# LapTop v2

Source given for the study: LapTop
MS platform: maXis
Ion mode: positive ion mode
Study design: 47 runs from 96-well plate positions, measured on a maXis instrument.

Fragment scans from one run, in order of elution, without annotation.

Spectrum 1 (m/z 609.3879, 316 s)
strong (>30%): 607.334 607.383 609.379 289.182 421.218 606.399 209.119 123.081 423.201 149.103 159.115 109.101 135.074 213.115 125.097 606.361 227.159 455.235

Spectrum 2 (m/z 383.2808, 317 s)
strong (>30%): 165.092 193.124
medium (5-30%): 166.094 107.083 194.121 145.104 369.192 148.070 125.044 249.821 195.106 109.994 163.008 208.145 57.990 167.104 196.104 143.083

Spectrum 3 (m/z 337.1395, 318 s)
strong (>30%): 160.990 193.089 161.994 249.052 147.988 121.095 179.014 105.071 191.141 109.070 197.977 210.001 186.126 197.013 105.039 125.066 238.094 245.799

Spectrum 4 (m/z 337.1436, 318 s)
strong (>30%): 105.032 160.987 164.979 149.091
medium (5-30%): 185.021 146.062 149.067 54.907 118.073 188.948 135.086 121.071 137.002 162.100 217.070 105.068 109.068 149.122

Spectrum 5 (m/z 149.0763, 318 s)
strong (>30%): 105.033
medium (5-30%): 106.036
weak (<5%): 88.044 98.027

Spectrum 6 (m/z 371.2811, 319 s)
strong (>30%): 149.059 105.034
medium (5-30%): 106.034 80.926 227.058 125.108 180.011 369.246 145.095 143.081 128.066 150.085 123.077 160.993 187.099 162.060 129.067 226.138

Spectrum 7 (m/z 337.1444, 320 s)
strong (>30%): 147.984 105.035 160.992 131.079 190.062 322.192 335.199 149.056 140.040 64.994 95.048 126.105 201.014 118.060 137.054 139.075 178.925 247.133

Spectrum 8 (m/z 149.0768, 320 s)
strong (>30%): 105.033
medium (5-30%): 106.039

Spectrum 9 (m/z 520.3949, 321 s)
strong (>30%): 184.073
medium (5-30%): 124.999 517.309 337.104 185.078 166.064 317.223 98.984 104.113
weak (<5%): 106.047 243.135 518.314 133.101 171.119 179.111 461.280

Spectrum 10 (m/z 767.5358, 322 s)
strong (>30%): 579.351 227.126 211.095 437.216 353.228 580.354 765.437 335.217 125.098
medium (5-30%): 171.101 228.135 438.219 421.216 457.220 353.183 123.077 764.453 109.100

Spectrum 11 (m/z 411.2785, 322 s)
strong (>30%): 118.075 227.180 176.137 277.185 111.056 171.122 121.069 247.182 172.128 267.125 285.181 394.300 156.949 173.086 235.189 181.174 271.147 365.181

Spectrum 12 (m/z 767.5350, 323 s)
strong (>30%): 579.349 437.213 353.228 765.432 765.417 411.236 211.094 580.353 227.126 335.212 749.459 135.081 438.225 649.357 581.368 171.102 451.237 561.347

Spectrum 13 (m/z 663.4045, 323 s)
strong (>30%): 475.226 249.110 437.215 227.127 163.113
medium (5-30%): 211.093 476.230 125.094 661.382 250.116 431.233 209.115 519.324 351.222 133.102 660.384 391.247 145.104

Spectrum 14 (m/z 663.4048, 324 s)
strong (>30%): 249.108 475.235 663.414 437.219 163.110 227.123 661.400 211.089 477.237
medium (5-30%): 171.098 250.113 277.182 97.101 476.236 125.096 660.404 179.065 438.228

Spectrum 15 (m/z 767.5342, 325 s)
strong (>30%): 765.445 579.347 211.089 209.155 121.065 184.072 764.427 189.166 365.185
medium (5-30%): 167.111 125.097 209.115 347.172 437.210 359.219 367.214 763.435 456.228

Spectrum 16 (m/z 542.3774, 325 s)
strong (>30%): 483.249
medium (5-30%): 104.107 191.108 484.247 337.272 189.128 121.102 145.098 191.042 147.122 146.981 359.216 137.098 221.151 149.117 527.348 317.176 485.257

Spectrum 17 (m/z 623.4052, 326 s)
strong (>30%): 435.236 437.214 125.096 621.371 436.245 209.117 307.162 109.109 620.375 438.219 265.143
medium (5-30%): 135.116 239.160 107.086 211.090 228.132 316.219 363.210

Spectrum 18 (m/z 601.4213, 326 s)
strong (>30%): 227.127 599.354 171.103 413.243 125.095 172.106 397.221 95.089 163.115
medium (5-30%): 281.129 127.075 586.348 375.198 335.214 105.071 147.077 157.094 598.322

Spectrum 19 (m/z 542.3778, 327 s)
strong (>30%): 483.248 109.098 170.109 319.187 291.195 249.137 317.170 539.318 329.211 279.157 339.211 123.076 267.154
medium (5-30%): 227.130 290.214 337.262 104.105 133.098

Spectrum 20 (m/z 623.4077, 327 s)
strong (>30%): 621.385 621.331 365.231 604.381 107.084 161.094 227.130 137.101 199.111 153.092 171.109 393.236 620.369 419.237 267.152 125.060 435.234 439.233

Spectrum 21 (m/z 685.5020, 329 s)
strong (>30%): 683.403 97.102 175.109 107.085 305.163 511.338 665.366 667.386 155.108 159.085 523.301 247.127 421.301 293.164 643.359 247.146 184.072 499.330

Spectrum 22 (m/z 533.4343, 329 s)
strong (>30%): 531.366 317.171
medium (5-30%): 279.196 125.095 514.384 318.168 365.253 207.097 211.118 346.239 471.274 227.127 247.060 481.376 375.208 261.112 451.303 212.826

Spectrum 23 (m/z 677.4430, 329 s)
strong (>30%): 515.321 675.414 145.103 163.112 119.083 189.127 135.082 674.431 137.103 365.129 153.091 353.273 227.185 491.248 307.150 249.145 95.084 189.164

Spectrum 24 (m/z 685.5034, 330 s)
strong (>30%): 683.380 501.281 417.280 279.176
medium (5-30%): 165.090 163.111 668.413 501.317 97.028 629.421 171.128 153.090 201.093 153.131 443.216 497.307 511.353 669.422

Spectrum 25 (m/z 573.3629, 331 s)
strong (>30%): 313.273
medium (5-30%): 314.278 98.984 227.124 155.012 257.246 191.143 315.277 151.074 401.219 375.206 571.350 245.139 186.132 191.104 213.106 529.366 359.175

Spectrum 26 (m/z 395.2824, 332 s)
strong (>30%): 296.293 107.054
medium (5-30%): 142.080 213.044 124.089 145.071 169.055 280.185 110.976 171.080 122.047 137.066 133.097 202.129 255.139 167.036 343.181 91.054

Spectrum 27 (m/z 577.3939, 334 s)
strong (>30%): 575.331 275.127 267.156 361.196 363.213 219.097 375.213 249.147 209.120 405.233 119.083 389.215 135.114 195.099 261.142 265.136 337.202
medium (5-30%): 321.167

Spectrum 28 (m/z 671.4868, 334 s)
strong (>30%): 669.417 269.154 107.085 179.075 159.118 211.108 227.124 121.101 313.180 668.433 275.156 171.116 197.132 323.202 203.104 341.213 107.046 187.110

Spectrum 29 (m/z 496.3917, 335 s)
strong (>30%): 184.074
medium (5-30%): 125.000 185.076 104.108 166.063
weak (<5%): 478.328 314.280

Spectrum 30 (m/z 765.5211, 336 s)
strong (>30%): 763.422 351.215 763.439 227.130 437.216 577.333 518.318 579.357 207.103 233.113 227.058 461.291 125.096 419.247 313.178 211.099 249.151 337.200

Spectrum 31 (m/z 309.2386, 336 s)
strong (>30%): 193.122 165.090 123.046
medium (5-30%): 194.124 105.069 124.045 108.025 179.102 151.081 109.027 107.052 207.134 110.036 179.134 151.111 180.105 54.019 115.056

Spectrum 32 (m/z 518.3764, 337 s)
strong (>30%): 459.249 104.105 146.981
medium (5-30%): 267.162 460.245 109.099 133.106 313.275 157.079 184.067 461.254 211.112 161.093 161.132 515.296 515.374 246.153 265.077

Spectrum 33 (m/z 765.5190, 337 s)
strong (>30%): 763.433 437.213 125.099 762.462 577.332 351.212 579.346 227.127 335.216 353.230 438.214 291.159 409.218 171.101 163.113 211.093 761.372 145.102

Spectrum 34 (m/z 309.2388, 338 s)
strong (>30%): 165.091
medium (5-30%): 166.095 123.044 193.121 151.109 109.028 179.143
weak (<5%): 157.101 167.106 245.208

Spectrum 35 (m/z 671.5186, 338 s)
strong (>30%): 669.429 227.139 485.321 467.320 173.132 365.241 161.091 235.152 511.340 668.380 104.059 249.147 535.314 392.220 177.091 277.182 191.102 294.217

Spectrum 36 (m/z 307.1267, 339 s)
strong (>30%): 165.090 105.034
medium (5-30%): 123.045 167.104 109.035 230.163 131.093 305.203 153.075 164.088 116.059 118.999 102.043 135.080 163.076 181.155 220.096 91.053

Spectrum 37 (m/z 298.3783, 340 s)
strong (>30%): 186.224 158.193 159.192 133.101 196.238 233.138 157.101 209.043 95.079 109.101 186.833 107.106 105.072 156.178 175.164 183.082 252.952
medium (5-30%): 162.950

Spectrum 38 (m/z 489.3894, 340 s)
strong (>30%): 487.343 487.304 171.101 252.156 249.120 149.098 145.111 107.088 199.097 286.981 115.060 121.103 157.101 237.181 291.196 150.056 147.118 119.090

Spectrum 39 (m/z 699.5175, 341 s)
strong (>30%): 511.335 697.424 681.427 493.330
medium (5-30%): 422.318 512.345 161.099 229.150 696.418 125.098 159.084 171.100 351.145 417.237 250.106 682.438 249.115 436.169

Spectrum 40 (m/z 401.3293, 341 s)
strong (>30%): 283.266 209.066 284.265
medium (5-30%): 157.111 120.977 249.178 360.257 122.874 153.027 189.079 249.118 130.956 383.243 123.084 179.086 184.070 153.099 116.119

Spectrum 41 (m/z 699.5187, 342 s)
strong (>30%): 511.339 697.423 512.346 681.430 211.094
medium (5-30%): 227.132 697.380 696.408 415.251 682.432 167.110 679.362 461.269 361.196 513.322 185.132 197.094 493.320

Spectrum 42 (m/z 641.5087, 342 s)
strong (>30%): 623.427 639.394 119.087 281.184 207.106 624.419 105.072 107.085 135.082 161.131 335.232 145.101 469.290 605.430 241.158 435.322 245.129 121.100

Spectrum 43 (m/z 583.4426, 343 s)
strong (>30%): 581.355 267.154 395.284 376.218
medium (5-30%): 309.165 453.273 219.094 125.097 580.352 101.059 268.315 217.075 99.048 197.139 159.142 173.099 107.089 116.082

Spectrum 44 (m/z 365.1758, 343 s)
strong (>30%): 105.033 305.192 95.114 134.094 139.004 275.090 148.073 219.127 227.111
medium (5-30%): 160.990 156.091 117.068 320.220 363.154 175.075 137.070 109.099 164.081

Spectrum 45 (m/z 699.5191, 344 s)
strong (>30%): 697.426 511.334 365.140 163.074 512.338 211.097 361.234 513.331 277.185 91.058 366.153 105.031 151.108 696.438 363.219 227.132 161.096 331.190

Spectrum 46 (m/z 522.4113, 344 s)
strong (>30%): 184.074
medium (5-30%): 104.106 125.000 147.080 519.331 144.093 193.161 185.097 185.077 95.087 109.065 365.138 281.167 337.195 504.350 166.060 133.106 261.188

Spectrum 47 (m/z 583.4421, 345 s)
strong (>30%): 581.364
medium (5-30%): 109.102 267.123 321.203 580.344 119.083 283.154 165.095 319.182 107.083 537.908 580.383 285.759 564.253 263.174 309.197 440.198 163.115

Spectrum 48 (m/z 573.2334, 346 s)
strong (>30%): 233.077 571.359 451.133 125.096 385.235 105.033 337.112 365.135 147.080 155.110 571.286 147.115 123.081 291.181 227.132 261.142
medium (5-30%): 475.290 153.025

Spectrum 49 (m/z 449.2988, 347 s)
strong (>30%): 447.263 119.088 337.157 302.187 401.259 131.088 188.068 199.116 291.196 147.077 333.202 416.032 105.070 121.097 163.073 166.076 186.087 293.215

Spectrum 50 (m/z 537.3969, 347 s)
strong (>30%): 535.328 347.219 111.084 267.153 209.080 519.334 125.093 267.115 188.071 163.106 211.095 129.067 232.985 294.091 172.109 335.234 217.129 169.104

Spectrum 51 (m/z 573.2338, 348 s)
strong (>30%): 385.230 193.117 559.314 571.355 261.146 133.102 173.095 393.266 305.210 189.127 386.235 163.110 164.113 317.182 147.119 570.393 265.149 189.164

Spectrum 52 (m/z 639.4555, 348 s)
strong (>30%): 637.378 171.106 636.346 465.304 451.281 183.107 225.123 167.105 119.088 309.176 197.133 197.092 393.266 367.216 240.146 331.123 335.170 159.115

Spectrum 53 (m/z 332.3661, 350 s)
strong (>30%): 240.271 91.052
medium (5-30%): 68.913 232.152 218.157 182.069 164.933 162.093 241.275 177.099 62.095 107.081 96.090 237.077 226.832 105.070 121.028 153.019

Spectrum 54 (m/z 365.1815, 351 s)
strong (>30%): 105.034 243.099 160.988
medium (5-30%): 163.077 244.097 131.900 215.148 161.992 179.011 107.088 106.051 207.184 288.310 104.999 177.865 247.258 249.191 95.087

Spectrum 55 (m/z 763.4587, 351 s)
strong (>30%): 421.233
medium (5-30%): 321.144 422.236 146.982 365.138 221.054

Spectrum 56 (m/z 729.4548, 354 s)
strong (>30%): 469.352 365.137 171.104 111.081 125.096 147.118 227.125 470.350
medium (5-30%): 375.208 727.418 213.111 109.106 123.077 105.068 331.180 725.401 211.132 175.081

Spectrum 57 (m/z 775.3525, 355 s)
strong (>30%): 365.137 366.133
medium (5-30%): 435.276 433.253 773.476 227.129 119.087 259.172 151.072 337.196 605.309 221.144 218.104 243.094 436.282 771.410 357.222 175.109

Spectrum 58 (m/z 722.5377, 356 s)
strong (>30%): 184.073 381.110 365.137 379.247 121.099
medium (5-30%): 313.274 107.085 95.089 119.080 382.258 151.074 380.240 166.062 151.111 189.128 267.112 467.255 291.202

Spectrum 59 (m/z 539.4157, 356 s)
strong (>30%): 537.342 267.128 211.095 227.124 365.141 171.101 121.097 197.132 536.320 277.172 184.075 491.318 193.123 237.109 249.109
medium (5-30%): 83.078 523.338 179.112

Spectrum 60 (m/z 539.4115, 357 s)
strong (>30%): 537.339 151.113 121.102 293.207 227.133 171.107 536.323 211.058 277.216 184.074 263.136 166.097 397.724 153.134 275.206 133.102 91.054 163.039

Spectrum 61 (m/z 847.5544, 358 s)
strong (>30%): 591.226 685.414 429.174 365.137 347.099 171.104 845.521 659.361 686.414 313.275 592.226 209.126
medium (5-30%): 430.176 497.312 505.307 149.130 211.131 591.344

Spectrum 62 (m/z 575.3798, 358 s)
strong (>30%): 575.375
medium (5-30%): 573.397 331.189 261.120 289.180 365.125 361.232 147.078 573.460 131.085 95.081 347.174 573.338 261.146 387.255 163.112 209.082 515.362

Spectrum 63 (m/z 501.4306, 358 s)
strong (>30%): 227.125 105.070 499.304 205.123 194.121 187.151 109.098 313.273 209.195 344.779 485.538 100.068 147.085 237.193 245.134 377.268 161.140 201.167

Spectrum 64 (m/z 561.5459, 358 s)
strong (>30%): 171.101 559.353 95.083 275.127 559.332 203.148 431.263 143.083 163.149 391.218 267.161 279.234 193.118 462.255 195.099 123.119 107.080 543.477

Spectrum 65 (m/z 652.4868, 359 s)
strong (>30%): 184.074
medium (5-30%): 124.999 185.079 649.429 650.420 649.363 465.293 609.363
weak (<5%): 163.107 301.165 447.285 366.138 307.177 127.111 105.113 98.985 285.134 109.103

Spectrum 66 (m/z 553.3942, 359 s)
strong (>30%): 551.347 165.090 291.195 193.124 393.224 227.125
medium (5-30%): 211.095 245.137 292.203 107.084 273.189 133.103 166.089 369.225 343.253 409.217 365.228 109.101

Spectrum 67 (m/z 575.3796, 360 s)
strong (>30%): 573.403 555.402 233.117 573.337 107.088
medium (5-30%): 331.185 227.125 245.143 97.108 572.430 261.148 473.279 121.121 178.092 194.088 529.345 389.214 391.215

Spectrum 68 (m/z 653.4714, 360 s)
strong (>30%): 184.073
medium (5-30%): 465.299 651.409 466.306 125.000 119.085 149.093 635.394 650.420 133.104 185.075 651.915 249.167 203.103 127.080 105.071 107.084 187.110

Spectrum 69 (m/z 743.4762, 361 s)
strong (>30%): 483.368 484.372 171.102
medium (5-30%): 125.097 227.129 313.274 239.239 172.103 403.285 109.103 97.101 107.085 153.088 135.079 741.424 165.094 177.133 484.442

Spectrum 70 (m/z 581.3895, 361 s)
strong (>30%): 579.316 393.224 301.141
medium (5-30%): 211.094 437.213 302.139 171.100 371.245 392.217 228.135 578.365 369.227 394.226 438.210 227.131 391.212 249.111 143.108

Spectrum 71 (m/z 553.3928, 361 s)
strong (>30%): 551.358 165.092
medium (5-30%): 107.085 393.225 125.097 371.250 171.104 533.347 550.343 173.136 247.073 410.225 492.290 475.350 243.142 385.263 291.193 418.266

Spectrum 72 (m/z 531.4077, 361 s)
strong (>30%): 529.358
medium (5-30%): 343.249 227.126 149.098 125.095 387.235 157.100 347.224 251.125 514.356 417.258 201.152 133.101 193.085 143.830 517.224 319.195 93.069

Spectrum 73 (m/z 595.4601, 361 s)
strong (>30%): 319.225 301.141 593.376 317.206 45.030
medium (5-30%): 317.113 185.131 123.078 123.117 592.361 108.053 149.095 302.145 266.183 333.207 315.198 389.277 253.158

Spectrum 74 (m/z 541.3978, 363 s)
strong (>30%): 261.110 267.156 539.353
medium (5-30%): 262.113 301.141 538.345 125.100 265.139 302.146 263.128 445.253 177.120 265.175 203.177 153.132 171.105 327.190 245.129
